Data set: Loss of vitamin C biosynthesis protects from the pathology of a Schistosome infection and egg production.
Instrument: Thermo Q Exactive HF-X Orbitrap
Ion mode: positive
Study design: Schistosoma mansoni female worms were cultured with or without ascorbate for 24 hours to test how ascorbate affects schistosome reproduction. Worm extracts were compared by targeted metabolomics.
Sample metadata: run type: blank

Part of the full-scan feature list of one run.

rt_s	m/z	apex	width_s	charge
787	105.074	5.5e4	30	-
787	107.060	4.7e4	28	-
788	293.988	8.6e4	110	-
788	518.315	5.3e4	8	-
788	496.301	4.8e4	7	-
790	212.100	1.1e5	25	-
790	404.175	7.2e4	13	-
790	116.107	6.7e4	34	-
790	347.334	5.7e4	75	-
790	540.328	4.7e4	17	-
790	418.892	4.6e4	68	-
790	148.039	4.4e4	7	-
790	300.470	4.1e4	78	-
791	109.101	7.1e4	17	-
791	194.102	3.8e4	7	-
792	149.023	4.8e5	117	-
792	369.121	1.5e5	34	-
792	344.227	5.2e4	28	-
792	316.949	4.3e4	17	-
793	145.008	6.4e4	9	-
793	160.097	3.9e4	6	-
794	137.065	6.0e4	59	-
794	117.066	4.3e4	49	-
795	124.087	2.4e5	6	-
795	100.075	1.4e5	82	-
795	212.038	8.5e4	23	-
795	76.076	5.5e4	26	-
795	153.063	5.1e4	97	-
795	94.045	4.4e4	13	-
795	173.092	4.1e4	15	-
797	171.112	1.4e6	83	-
797	105.042	1.4e5	27	-
797	126.102	1.3e5	89	-
797	212.089	1.3e5	28	-
797	129.070	5.2e4	19	-
797	98.071	4.9e4	79	-
797	96.922	4.6e4	31	-
798	136.061	1.1e6	90	-
798	175.115	7.7e4	13	-
798	257.149	6.5e4	19	-
798	406.850	4.3e4	78	-
798	186.076	4.0e4	22	-
798	179.063	3.8e4	8	-
801	225.042	1.1e5	9	-
801	105.070	4.3e4	12	-
801	252.170	3.8e4	10	-
802	376.899	5.6e4	29	-
803	212.153	6.3e4	23	-
805	124.087	2.2e5	8	-
805	338.883	5.0e4	43	-
805	137.071	4.5e4	13	-
805	772.272	4.2e4	9	-
805	540.328	4.1e4	22	-
806	128.081	1.6e5	12	-
806	183.061	1.0e5	39	-
806	122.078	8.5e4	9	-
806	606.367	5.6e4	24	-
806	94.065	4.8e4	19	-
806	161.092	4.3e4	30	-
806	518.818	3.7e4	9	-
806	706.768	3.6e4	9	-
807	190.049	5.6e4	45	-
807	185.092	5.0e4	13	-
807	370.121	4.6e4	13	-
807	453.879	4.3e4	36	-
807	375.902	4.1e4	66	-
807	298.993	3.8e4	63	-
808	143.039	1.3e5	130	-
808	209.153	6.8e4	15	-
808	628.380	4.3e4	12	-
809	244.190	6.2e4	28	-
809	241.154	5.9e4	31	-
809	352.970	5.5e4	22	-
809	150.026	4.8e4	67	-
810	142.086	4.6e4	22	-
810	283.174	3.9e4	24	-
810	194.997	3.8e4	6	-
812	335.944	1.0e5	99	-
812	469.853	5.1e4	26	-
812	190.071	3.9e4	31	-
813	297.959	4.6e4	94	-
814	392.873	5.8e4	17	-
814	357.066	3.6e4	14	-
815	212.101	1.1e5	22	-
815	82.065	5.2e4	56	-
815	186.039	4.4e4	21	-
816	199.001	4.7e4	44	-
816	304.899	4.1e4	26	-
816	560.326	3.7e4	36	-
817	132.121	4.5e4	21	-
817	93.070	4.1e4	9	-
817	138.066	3.7e4	10	-
817	107.060	3.6e4	8	-
819	179.063	4.1e4	8	-
820	185.092	5.3e4	55	-
820	188.092	4.9e4	28	-
820	376.936	4.6e4	66	-
821	212.100	1.2e5	13	-
821	245.071	6.1e4	39	-
821	178.986	4.5e4	16	-
821	186.039	4.2e4	5	-
821	160.096	4.1e4	21	-
822	179.063	4.9e4	13	-
822	328.160	4.8e4	45	-
822	296.925	4.8e4	89	-
822	97.065	4.6e4	14	-
822	230.247	4.6e4	32	-
823	225.412	5.4e4	13	-
823	470.850	4.4e4	8	-
823	123.080	4.0e4	12	-
823	699.254	4.0e4	10	-
826	496.301	5.1e4	12	-
826	400.243	5.0e4	26	-
826	149.071	4.6e4	22	-
826	244.932	4.0e4	14	-
827	257.932	3.3e5	12	-
827	469.852	4.2e4	14	-
828	122.078	7.4e4	24	-
828	118.064	5.9e4	10	-
829	391.910	7.7e4	35	-
829	465.145	7.4e4	16	-
829	262.887	6.4e4	10	-
830	171.149	1.3e6	19	-
830	454.814	6.0e4	37	-
830	199.107	4.9e4	75	-
830	353.954	4.5e4	17	-
830	128.107	4.1e4	29	-
831	181.028	4.7e5	126	-
831	131.081	2.1e5	70	-
831	124.087	2.0e5	5	-
831	212.100	1.5e5	43	-
831	127.123	1.2e5	8	-
831	118.110	9.6e4	49	-
831	195.123	8.2e4	9	-
831	164.091	7.6e4	26	-
831	212.103	7.4e4	7	-
831	105.074	6.1e4	20	-
831	115.094	4.8e4	9	-
831	316.949	4.4e4	16	-
831	180.044	4.1e4	26	-
831	206.066	4.1e4	50	-
831	648.378	3.8e4	28	-
832	262.977	5.4e4	82	-
832	452.321	4.5e4	21	-
834	227.060	6.2e5	134	-
834	220.966	4.9e4	38	-
834	94.045	4.8e4	26	-
834	453.879	4.7e4	13	-
834	165.065	4.3e4	30	-
834	281.038	3.9e4	16	-
835	140.107	5.7e4	66	-
835	166.097	4.8e4	27	-
835	354.284	4.8e4	7	-
835	415.323	4.1e4	15	-
836	186.029	4.3e4	9	-
837	179.990	4.7e4	10	-
837	137.071	4.7e4	52	-
837	315.969	4.0e4	10	-
838	240.011	2.3e5	116	-
838	118.064	6.6e4	14	-
838	158.153	6.0e4	65	-
838	628.380	4.7e4	10	-
838	181.097	4.7e4	32	-
838	160.096	4.7e4	14	-
838	113.034	4.2e4	7	-
838	142.097	4.1e4	10	-
839	224.063	5.1e4	81	-
839	147.076	3.9e4	16	-
841	185.050	1.2e5	77	-
841	212.037	7.8e4	53	-
841	157.133	5.0e4	29	-
841	400.242	4.6e4	23	-
841	650.391	3.8e4	20	-
842	212.089	1.0e5	13	-
842	101.071	8.2e4	49	-
842	159.113	7.8e4	13	-
842	404.175	7.1e4	71	-
842	239.138	5.8e4	27	-
842	222.054	5.7e4	92	-
842	161.050	5.4e4	67	-
842	190.071	5.2e4	34	-
842	213.094	4.8e4	37	-
842	117.070	4.7e4	10	-
842	270.148	4.0e4	36	-
843	131.117	5.3e5	36	-
843	333.168	7.1e4	7	-
844	224.127	1.2e5	23	-
844	307.017	8.4e4	34	-
844	496.866	4.9e4	97	-
844	226.143	4.9e4	79	-
844	103.086	4.2e4	6	-
844	699.253	4.0e4	21	-
844	311.133	3.6e4	13	-
845	225.411	7.5e4	19	-
845	310.201	6.3e4	7	-
845	151.096	5.6e4	43	-
845	315.970	5.5e4	17	-
845	123.080	5.4e4	15	-
845	175.089	5.0e4	43	-
845	433.330	4.8e4	72	-
